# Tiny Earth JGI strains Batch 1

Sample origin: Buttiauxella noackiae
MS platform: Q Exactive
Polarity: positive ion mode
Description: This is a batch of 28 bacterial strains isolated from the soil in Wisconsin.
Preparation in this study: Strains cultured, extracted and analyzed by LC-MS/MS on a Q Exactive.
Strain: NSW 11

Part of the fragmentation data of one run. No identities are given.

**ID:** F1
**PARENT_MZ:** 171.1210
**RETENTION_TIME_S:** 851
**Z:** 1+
57.0718|70, 69.0719|29, 81.0721|32, 83.0877|28, 85.0306|29, 95.0879|40,
97.1036|21, 98.9777|87, 109.1037|28, 119.0882|75, 129.0726|20, 135.1196|21,
161.0993|100, 165.0580|43
//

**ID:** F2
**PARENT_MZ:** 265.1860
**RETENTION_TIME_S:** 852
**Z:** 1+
57.0718|79, 69.0720|20, 74.0622|18, 81.0721|28, 85.0307|25, 95.0879|30,
103.0779|17, 109.1037|21, 119.0882|83, 161.0994|30, 203.1108|24, 221.1216|100,
230.2524|31, 242.2526|42
//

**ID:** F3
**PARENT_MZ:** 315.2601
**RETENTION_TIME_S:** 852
57.0719|48, 74.0623|23, 81.0722|20, 85.0308|22, 88.0781|27, 95.0880|19,
98.9867|21, 119.0883|76, 122.0840|17, 161.0995|15, 221.1218|29, 242.2527|48,
290.2745|100, 291.2779|17
//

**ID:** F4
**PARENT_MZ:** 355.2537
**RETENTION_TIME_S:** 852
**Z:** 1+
57.0720|20, 69.0470|11, 70.0674|18, 72.0831|10, 81.0723|10, 85.0309|21,
95.0882|10, 98.9869|30, 103.0781|18, 115.0419|17, 119.0885|100, 120.0918|9,
133.0679|9, 221.1221|17
//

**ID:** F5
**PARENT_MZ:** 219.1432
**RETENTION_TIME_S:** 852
57.0717|100, 81.0720|41, 83.0877|32, 85.0306|41, 95.0878|49, 103.0777|34,
109.1036|33, 119.0881|91, 161.0992|80, 165.0579|77, 179.1101|54, 193.1261|39,
203.1105|68, 209.1576|40
//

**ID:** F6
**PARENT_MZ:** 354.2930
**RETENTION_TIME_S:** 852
57.0719|19, 69.0470|12, 70.0674|20, 72.0830|12, 85.0308|21, 95.0881|13,
98.9868|40, 103.0780|26, 115.0418|17, 119.0884|100, 167.0228|11, 185.0338|12,
221.1220|22, 237.1388|12
//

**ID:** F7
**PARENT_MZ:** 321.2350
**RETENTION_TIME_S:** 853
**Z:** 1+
56.0515|14, 57.0719|27, 58.0671|12, 74.0623|21, 85.0308|17, 88.0781|25,
98.9867|14, 103.0779|17, 119.0883|34, 122.0840|17, 221.1218|17, 242.2527|48,
290.2745|100, 291.2780|20
//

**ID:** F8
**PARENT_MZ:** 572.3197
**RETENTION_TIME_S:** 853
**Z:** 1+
57.0720|18, 58.9626|12, 70.0675|100, 72.0832|31, 83.0517|21, 85.0310|13,
86.0990|33, 101.0625|16, 116.0737|11, 120.0839|13, 227.1080|13, 229.1600|19,
245.1191|13, 344.1893|32
//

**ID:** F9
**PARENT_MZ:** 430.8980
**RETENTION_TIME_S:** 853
57.0720|12, 69.0471|12, 70.0675|36, 72.0831|14, 83.0516|10, 86.0990|15,
98.9869|52, 101.0625|10, 105.0727|10, 119.0885|100, 120.0919|8, 229.1598|12,
259.1751|10, 344.1892|17
//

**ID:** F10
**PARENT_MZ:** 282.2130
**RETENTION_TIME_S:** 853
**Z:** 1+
56.0514|21, 57.0718|64, 58.0670|22, 74.0621|41, 81.0721|26, 85.0306|39,
88.0780|32, 95.0879|29, 103.0778|41, 115.0415|32, 119.0882|64, 122.0838|40,
221.1215|70, 242.2524|100
//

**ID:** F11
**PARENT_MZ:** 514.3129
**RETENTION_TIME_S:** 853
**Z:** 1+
57.0720|21, 69.0471|16, 70.0675|100, 72.0832|37, 83.0517|23, 85.0310|16,
86.0990|38, 101.0625|21, 116.0736|16, 120.0839|17, 229.1600|29, 245.1189|20,
344.1893|56, 473.2863|18
//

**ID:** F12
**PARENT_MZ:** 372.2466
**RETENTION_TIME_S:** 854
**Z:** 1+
57.0720|22, 59.0513|16, 69.0470|21, 70.0674|31, 72.0831|15, 81.0723|12,
86.0989|13, 95.0882|12, 98.9869|32, 103.0781|51, 105.0726|15, 119.0885|100,
167.0229|12, 185.0340|14
//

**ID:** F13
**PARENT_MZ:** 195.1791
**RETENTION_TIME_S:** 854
57.0717|53, 69.0719|16, 81.0720|18, 83.0877|21, 85.0305|25, 95.0878|22,
98.9776|35, 103.0777|36, 109.1036|19, 115.0414|19, 119.0880|27, 139.1144|100,
193.1260|32, 195.1781|54
//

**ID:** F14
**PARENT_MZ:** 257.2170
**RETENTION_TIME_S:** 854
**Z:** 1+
57.0718|100, 74.0622|56, 81.0722|38, 85.0307|74, 95.0880|42, 103.0779|81,
115.0417|50, 119.0883|73, 122.0839|48, 193.1264|44, 221.1216|95, 230.2523|33,
233.1945|35, 242.2525|82
//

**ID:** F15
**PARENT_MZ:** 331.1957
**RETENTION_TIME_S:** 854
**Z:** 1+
56.0514|15, 57.0718|18, 58.0671|13, 74.0622|22, 85.0307|15, 88.0780|28,
103.0779|18, 115.0416|13, 118.0889|10, 119.0882|26, 122.0839|17, 242.2525|49,
290.2742|100, 291.2777|13
//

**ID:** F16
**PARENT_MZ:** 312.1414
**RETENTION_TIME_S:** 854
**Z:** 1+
56.0514|13, 57.0718|20, 58.0671|12, 74.0622|21, 85.0307|17, 88.0780|21,
103.0778|20, 115.0416|14, 119.0882|23, 122.0838|17, 221.1216|11, 242.2525|47,
290.2742|100, 291.2776|17
//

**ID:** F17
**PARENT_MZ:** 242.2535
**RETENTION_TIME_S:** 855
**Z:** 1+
57.0718|95, 74.0622|49, 81.0721|40, 83.0878|35, 85.0307|78, 95.0880|50,
103.0779|100, 109.1037|35, 115.0416|59, 119.0882|72, 122.0839|50, 193.1262|48,
221.1215|90, 242.2522|66
//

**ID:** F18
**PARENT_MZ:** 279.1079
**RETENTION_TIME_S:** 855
56.0514|25, 57.0718|50, 58.0670|26, 74.0621|48, 81.0721|22, 85.0306|48,
88.0779|35, 95.0879|24, 103.0778|68, 115.0415|40, 119.0881|52, 122.0838|45,
221.1214|46, 242.2523|100
//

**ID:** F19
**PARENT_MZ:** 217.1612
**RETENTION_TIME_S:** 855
57.0717|36, 81.0720|8, 83.0877|7, 85.0306|12, 95.0878|9, 103.0777|14,
109.1036|7, 115.0415|8, 119.0881|10, 139.1144|100, 140.1177|11, 193.1260|12,
195.1781|49, 196.1814|8
//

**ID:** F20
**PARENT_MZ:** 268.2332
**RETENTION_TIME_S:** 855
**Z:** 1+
57.0717|53, 74.0621|38, 81.0720|24, 85.0305|47, 88.0779|28, 95.0878|29,
103.0777|57, 115.0414|38, 119.0880|45, 122.0837|40, 193.1260|31, 221.1213|63,
230.2520|38, 242.2521|100
//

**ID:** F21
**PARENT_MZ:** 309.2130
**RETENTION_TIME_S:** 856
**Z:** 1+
56.0515|9, 57.0719|13, 58.0671|8, 74.0623|14, 85.0308|8, 88.0781|14,
103.0779|10, 119.0883|10, 122.0840|12, 221.1218|7, 242.2528|43, 243.2563|7,
290.2747|100, 291.2781|20
//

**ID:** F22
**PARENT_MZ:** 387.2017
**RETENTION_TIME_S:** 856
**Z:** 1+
57.0720|21, 59.0513|15, 69.0470|22, 70.0674|33, 72.0831|16, 86.0989|15,
101.0624|15, 103.0781|45, 105.0726|20, 119.0885|100, 185.0340|16, 237.1390|14,
331.1378|16, 344.1890|18
//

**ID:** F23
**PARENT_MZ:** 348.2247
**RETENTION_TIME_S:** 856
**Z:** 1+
57.0719|42, 69.0470|25, 70.0674|32, 85.0309|51, 95.0881|27, 103.0781|72,
105.0726|29, 115.0418|46, 119.0884|100, 167.0228|25, 169.0385|25, 185.0338|29,
221.1221|39, 237.1389|27
//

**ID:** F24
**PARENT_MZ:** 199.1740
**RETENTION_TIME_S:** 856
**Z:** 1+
57.0718|27, 69.0719|4, 81.0720|5, 95.0878|5, 139.1144|100, 140.1178|10,
195.1781|52, 196.1814|7
//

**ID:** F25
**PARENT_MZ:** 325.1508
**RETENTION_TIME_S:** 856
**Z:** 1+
56.0514|12, 57.0718|14, 58.0671|10, 71.0877|7, 74.0622|17, 88.0780|21,
103.0778|9, 118.0889|8, 119.0882|12, 122.0839|14, 242.2525|48, 243.2560|8,
290.2743|100, 291.2777|19
//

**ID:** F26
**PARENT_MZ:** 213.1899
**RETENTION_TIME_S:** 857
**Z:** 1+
57.0718|26, 81.0720|4, 95.0878|5, 139.1144|100, 140.1178|10, 195.1781|52,
196.1815|8
//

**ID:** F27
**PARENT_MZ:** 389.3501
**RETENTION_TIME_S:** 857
57.0720|26, 69.0470|25, 70.0674|39, 72.0831|19, 83.0516|19, 86.0989|19,
89.0623|17, 101.0624|18, 103.0781|19, 105.0727|30, 119.0885|100, 175.0196|25,
331.1378|33, 344.1891|19
//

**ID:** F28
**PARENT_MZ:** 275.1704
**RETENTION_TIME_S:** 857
56.0513|18, 57.0717|41, 58.0670|19, 71.0876|15, 74.0621|35, 81.0720|17,
88.0779|26, 95.0878|20, 109.1036|15, 119.0881|26, 122.0837|35, 221.1214|14,
242.2523|100, 243.2558|15
//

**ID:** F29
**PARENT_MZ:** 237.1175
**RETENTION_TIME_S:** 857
57.0717|100, 69.0719|37, 74.0621|52, 81.0720|45, 83.0876|39, 95.0878|63,
109.1035|49, 119.0880|55, 122.0837|69, 135.1194|35, 195.1780|39, 209.1575|64,
221.1213|52, 230.2520|61
//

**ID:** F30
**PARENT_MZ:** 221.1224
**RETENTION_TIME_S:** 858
57.0718|31, 81.0720|5, 95.0879|5, 135.1196|5, 139.1144|100, 140.1178|10,
195.1781|44, 196.1815|6
//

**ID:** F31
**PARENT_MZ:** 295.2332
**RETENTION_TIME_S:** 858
56.0514|9, 57.0718|18, 58.0671|8, 71.0876|6, 74.0622|14, 81.0721|6,
88.0780|12, 95.0879|7, 119.0882|9, 122.0838|13, 179.1103|6, 242.2525|35,
290.2742|100, 291.2776|18
//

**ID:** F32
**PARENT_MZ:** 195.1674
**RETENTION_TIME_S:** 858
57.0720|35, 98.9780|5, 135.1200|5, 139.1149|100, 140.1183|9
//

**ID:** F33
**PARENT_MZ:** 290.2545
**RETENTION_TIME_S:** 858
56.0516|12, 57.0720|39, 58.0673|16, 74.0624|22, 88.0782|19, 95.0882|12,
118.0892|11, 119.0885|19, 122.0842|24, 179.1108|15, 221.1223|11, 242.2533|100,
243.2568|16, 288.2961|14
//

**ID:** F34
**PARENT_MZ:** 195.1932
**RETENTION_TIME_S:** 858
57.0720|32, 98.9781|4, 135.1201|6, 139.1151|100, 140.1184|9
//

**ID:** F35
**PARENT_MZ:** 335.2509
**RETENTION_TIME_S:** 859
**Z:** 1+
56.0515|22, 57.0719|29, 58.0672|18, 70.0674|10, 71.0878|13, 74.0623|29,
88.0782|46, 95.0881|9, 118.0891|12, 119.0884|24, 122.0841|19, 242.2529|56,
290.2747|100, 291.2781|18
//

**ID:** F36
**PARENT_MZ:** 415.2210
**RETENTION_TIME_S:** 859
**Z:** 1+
57.0720|26, 69.0471|23, 70.0675|44, 72.0832|18, 83.0517|16, 86.0990|19,
89.0623|20, 105.0727|25, 119.0886|100, 175.0197|23, 200.2421|19, 229.1599|13,
331.1379|20, 344.1891|16
//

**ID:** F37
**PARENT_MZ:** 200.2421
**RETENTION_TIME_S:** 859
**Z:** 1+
57.0718|39, 69.0719|7, 81.0721|9, 83.0877|8, 95.0879|11, 109.1037|8,
119.0881|7, 135.1196|13, 139.1145|100, 140.1178|9, 179.1102|8, 195.1782|51,
196.1815|6, 200.2411|7
//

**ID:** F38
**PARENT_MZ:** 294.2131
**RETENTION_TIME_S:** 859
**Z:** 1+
56.0514|8, 57.0718|25, 58.0671|8, 71.0876|8, 74.0622|15, 81.0721|8,
88.0780|12, 95.0879|8, 119.0882|15, 122.0838|14, 179.1103|14, 242.2525|36,
290.2742|100, 291.2776|17
//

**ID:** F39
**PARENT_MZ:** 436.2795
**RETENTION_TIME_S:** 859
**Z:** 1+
57.0720|22, 69.0471|21, 70.0675|52, 72.0831|21, 83.0517|16, 86.0990|21,
89.0623|21, 105.0727|27, 119.0886|100, 175.0197|18, 200.2420|28, 229.1599|16,
331.1379|15, 344.1891|21
//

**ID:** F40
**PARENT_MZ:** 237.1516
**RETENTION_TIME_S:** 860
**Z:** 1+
57.0718|100, 58.0670|56, 69.0719|28, 71.0876|26, 81.0721|33, 83.0877|30,
95.0879|46, 109.1037|30, 119.0882|37, 135.1196|28, 179.1103|80, 200.2413|44,
221.1215|49, 230.2522|81
//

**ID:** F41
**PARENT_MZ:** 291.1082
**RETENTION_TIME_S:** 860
57.0718|82, 74.0622|32, 81.0722|22, 88.0780|28, 95.0880|26, 109.1038|19,
119.0883|37, 122.0839|29, 179.1104|64, 221.1218|29, 240.2371|23, 242.2527|100,
277.1854|23, 288.2953|27
//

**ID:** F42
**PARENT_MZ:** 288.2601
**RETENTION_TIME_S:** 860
57.0718|100, 69.0720|22, 74.0622|37, 81.0721|28, 88.0780|32, 95.0880|32,
109.1038|24, 119.0883|44, 122.0839|32, 179.1104|83, 221.1217|36, 240.2370|27,
242.2527|93, 277.1852|29
//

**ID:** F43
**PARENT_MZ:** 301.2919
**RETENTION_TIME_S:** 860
57.0719|53, 71.0877|11, 74.0622|18, 81.0722|13, 88.0781|18, 95.0880|15,
119.0883|20, 122.0840|14, 179.1105|36, 221.1218|12, 240.2370|13, 242.2528|40,
290.2746|100, 291.2780|17
//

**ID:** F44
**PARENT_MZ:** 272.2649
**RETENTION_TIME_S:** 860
57.0718|100, 58.0671|99, 69.0720|23, 74.0622|27, 81.0721|26, 95.0879|33,
109.1037|23, 119.0882|35, 122.0839|24, 179.1104|86, 221.1217|38, 230.2524|78,
240.2369|25, 242.2526|60
//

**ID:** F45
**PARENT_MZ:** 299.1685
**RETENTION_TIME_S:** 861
57.0718|63, 74.0622|17, 81.0721|15, 88.0780|17, 95.0879|16, 119.0882|17,
122.0839|13, 179.1103|54, 221.1216|20, 240.2368|16, 242.2525|38, 277.1851|16,
290.2743|100, 291.2777|18
//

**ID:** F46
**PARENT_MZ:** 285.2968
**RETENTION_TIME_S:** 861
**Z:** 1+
57.0718|99, 74.0622|24, 81.0721|24, 88.0780|22, 95.0880|28, 109.1037|21,
119.0882|23, 122.0839|20, 179.1104|100, 221.1217|39, 230.2524|24, 240.2369|30,
242.2526|57, 277.1852|35
//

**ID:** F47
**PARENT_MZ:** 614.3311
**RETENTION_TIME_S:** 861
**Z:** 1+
57.0720|13, 58.9626|14, 70.0675|100, 72.0832|26, 83.0517|11, 86.0990|31,
89.0623|10, 120.0839|14, 200.2421|18, 227.1080|13, 229.1600|15, 230.2533|28,
245.1189|12, 344.1894|28
//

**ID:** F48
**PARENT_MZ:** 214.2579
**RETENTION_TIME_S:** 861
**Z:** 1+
57.0718|90, 58.0670|100, 69.0719|26, 81.0720|32, 85.0306|26, 95.0878|36,
109.1036|26, 119.0881|94, 139.1145|56, 149.0627|30, 161.0992|27, 179.1102|76,
195.1781|24, 200.2411|50
//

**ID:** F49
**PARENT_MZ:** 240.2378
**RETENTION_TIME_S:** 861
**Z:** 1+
57.0718|45, 58.0670|78, 62.0620|13, 69.0719|11, 71.0876|12, 81.0721|14,
95.0879|17, 109.1037|12, 119.0881|29, 179.1102|42, 200.2412|17, 221.1214|29,
230.2522|100, 231.2556|14
//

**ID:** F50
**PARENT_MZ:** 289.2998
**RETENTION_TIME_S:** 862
57.0719|100, 69.0720|20, 74.0622|19, 81.0722|23, 95.0880|27, 98.9867|83,
109.1038|19, 179.1105|80, 208.9576|21, 221.1217|28, 230.2525|32, 240.2370|24,
242.2527|27, 277.1852|22
//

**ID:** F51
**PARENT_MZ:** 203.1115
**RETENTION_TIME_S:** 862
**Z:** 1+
57.0717|54, 58.0670|100, 62.0619|19, 69.0719|16, 71.0875|18, 81.0720|18,
83.0876|15, 95.0878|22, 98.9864|18, 109.1036|18, 139.1144|30, 179.1101|47,
195.1781|17, 200.2410|44
//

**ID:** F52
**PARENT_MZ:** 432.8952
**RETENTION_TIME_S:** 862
57.0720|5, 69.0470|4, 70.0674|9, 75.0020|8, 89.0623|6, 98.9868|100,
105.0726|8, 119.0885|7, 175.0195|5, 200.2419|8, 208.9580|12, 210.9550|8,
230.2530|21, 331.1376|4
//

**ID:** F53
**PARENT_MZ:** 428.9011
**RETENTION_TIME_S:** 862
70.0674|7, 75.0019|7, 89.0622|5, 98.9868|100, 105.0726|7, 119.0884|5,
175.0194|4, 200.2418|7, 208.9578|13, 210.9549|9, 230.2528|18
//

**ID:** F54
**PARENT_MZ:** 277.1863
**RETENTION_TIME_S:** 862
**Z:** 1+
57.0719|36, 81.0722|11, 95.0881|12, 98.9867|100, 116.0734|10, 179.1106|22,
208.9578|44, 210.9548|28, 221.1220|16, 230.2527|33, 240.2373|21, 242.2530|14,
265.1854|11, 277.1856|11
//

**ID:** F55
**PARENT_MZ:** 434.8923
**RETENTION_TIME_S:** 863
70.0674|4, 75.0019|8, 98.9868|100, 105.0725|6, 175.0194|4, 200.2418|4,
208.9578|12, 210.9548|8, 230.2528|15
//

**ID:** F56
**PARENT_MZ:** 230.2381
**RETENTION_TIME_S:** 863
57.0720|34, 58.0672|100, 62.0622|16, 71.0878|11, 95.0881|10, 98.9868|43,
139.1149|9, 179.1108|13, 200.2418|32, 208.9579|34, 209.1583|9, 210.9550|22,
212.2421|11, 221.1222|17
//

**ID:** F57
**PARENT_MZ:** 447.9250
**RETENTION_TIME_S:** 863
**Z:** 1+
75.0019|8, 98.9867|100, 105.0724|4, 208.9577|11, 210.9547|7, 230.2526|14
//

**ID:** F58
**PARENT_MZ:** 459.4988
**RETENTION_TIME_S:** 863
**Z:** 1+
70.0673|4, 75.0019|9, 98.9867|100, 208.9577|10, 210.9548|6, 230.2527|11
//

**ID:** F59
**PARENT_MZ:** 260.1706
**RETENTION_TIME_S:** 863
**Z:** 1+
57.0718|14, 58.0670|90, 62.0619|13, 71.0875|6, 81.0720|6, 95.0878|6,
98.9865|62, 119.0880|6, 208.9572|24, 210.9542|15, 221.1214|6, 230.2520|100,
231.2554|16, 240.2364|8
//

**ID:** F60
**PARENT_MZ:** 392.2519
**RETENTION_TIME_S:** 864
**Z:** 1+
75.0018|8, 98.9867|100, 105.0724|5, 119.0883|6, 208.9576|13, 210.9547|9,
230.2526|12, 240.2371|4
//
